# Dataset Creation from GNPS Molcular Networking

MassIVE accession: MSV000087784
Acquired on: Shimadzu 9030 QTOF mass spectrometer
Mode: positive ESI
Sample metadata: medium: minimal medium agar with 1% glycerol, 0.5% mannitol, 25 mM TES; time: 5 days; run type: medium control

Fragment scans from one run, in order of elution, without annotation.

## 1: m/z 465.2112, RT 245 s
419.2076 / 20; 437.2137 / 4; 438.2009 / 11; 465.2112 / 100

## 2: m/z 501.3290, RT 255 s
182.1516 / 2; 184.1632 / 3; 199.1817 / 4; 209.1643 / 4; 210.1487 / 28; 215.1377 / 10; 228.1608 / 5; 255.1724 / 6; 272.1578 / 3; 272.1969 / 20; 292.1294 / 4; 313.2027 / 4; 326.2075 / 5; 336.2254 / 3; 337.2123 / 21; 354.2410 / 14; 382.2337 / 19; 382.3087 / 5; 412.3177 / 5; 456.3051 / 2; 473.3353 / 3; 501.3284 / 100

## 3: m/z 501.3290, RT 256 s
184.1710 / 3; 209.1654 / 2; 210.1500 / 18; 215.1400 / 3; 227.1744 / 6; 230.1379 / 4; 255.1700 / 8; 272.1609 / 4; 272.1966 / 20; 313.1984 / 4; 326.2065 / 5; 327.2164 / 3; 329.2412 / 3; 337.2135 / 17; 340.2230 / 2; 354.2396 / 13; 382.2339 / 23; 382.3066 / 4; 412.3200 / 3; 454.3170 / 5; 473.3298 / 3; 501.3294 / 100

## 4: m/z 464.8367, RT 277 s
100.1115 / 2; 182.1528 / 2; 209.1658 / 5; 210.1485 / 9; 211.1517 / 3; 226.1943 / 1; 227.1728 / 2; 248.1753 / 1; 279.2065 / 2; 336.2314 / 2; 342.2442 / 3; 342.7419 / 4; 400.8032 / 16; 401.3049 / 20; 405.7814 / 3; 406.2775 / 3; 455.3293 / 13; 455.8299 / 32; 457.3173 / 1; 464.8361 / 100

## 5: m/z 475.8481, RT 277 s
182.1532 / 5; 209.1642 / 7; 210.1493 / 23; 226.1906 / 4; 227.1721 / 3; 228.1581 / 5; 276.7271 / 13; 336.2267 / 5; 340.2587 / 15; 343.3060 / 5; 380.8057 / 7; 389.8108 / 44; 435.3337 / 4; 444.3405 / 57; 452.3591 / 5; 453.3450 / 100

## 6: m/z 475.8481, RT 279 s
209.1624 / 4; 210.1491 / 30; 227.1747 / 3; 228.1605 / 6; 276.7291 / 14; 336.2272 / 7; 337.2106 / 5; 340.2574 / 10; 389.8121 / 44; 435.3320 / 5; 444.3374 / 51; 452.3587 / 5; 453.3434 / 100

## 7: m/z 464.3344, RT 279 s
100.1119 / 2; 182.1527 / 2; 209.1637 / 3; 210.1488 / 8; 226.1908 / 2; 279.2054 / 1; 292.6930 / 1; 336.2279 / 1; 342.2452 / 7; 342.7357 / 2; 351.2515 / 3; 391.8019 / 1; 392.2931 / 1; 400.8032 / 26; 405.2863 / 1; 405.7783 / 4; 435.3318 / 1; 446.3254 / 1; 455.3298 / 31; 464.3342 / 100

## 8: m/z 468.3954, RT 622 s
133.0855 / 28; 177.1117 / 21; 195.1231 / 4; 239.1479 / 4; 283.1754 / 70; 311.2953 / 26; 328.3214 / 20; 368.3529 / 100

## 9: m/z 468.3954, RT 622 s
133.0859 / 37; 177.1120 / 27; 195.1225 / 8; 221.1367 / 3; 239.1482 / 6; 283.1754 / 99; 311.2939 / 20; 328.3204 / 21; 368.3525 / 100; 412.3778 / 5

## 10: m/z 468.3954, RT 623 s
133.0857 / 31; 177.1123 / 28; 195.1227 / 5; 239.1468 / 4; 283.1753 / 100; 311.2938 / 11; 328.3207 / 9; 368.3527 / 47

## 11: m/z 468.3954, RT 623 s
133.0858 / 34; 177.1118 / 23; 195.1234 / 6; 239.1484 / 5; 283.1750 / 100; 311.2948 / 7; 328.3212 / 6; 368.3525 / 41

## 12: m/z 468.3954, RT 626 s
133.0856 / 35; 177.1116 / 23; 195.1222 / 6; 221.1376 / 4; 239.1491 / 6; 283.1753 / 100; 368.3530 / 12
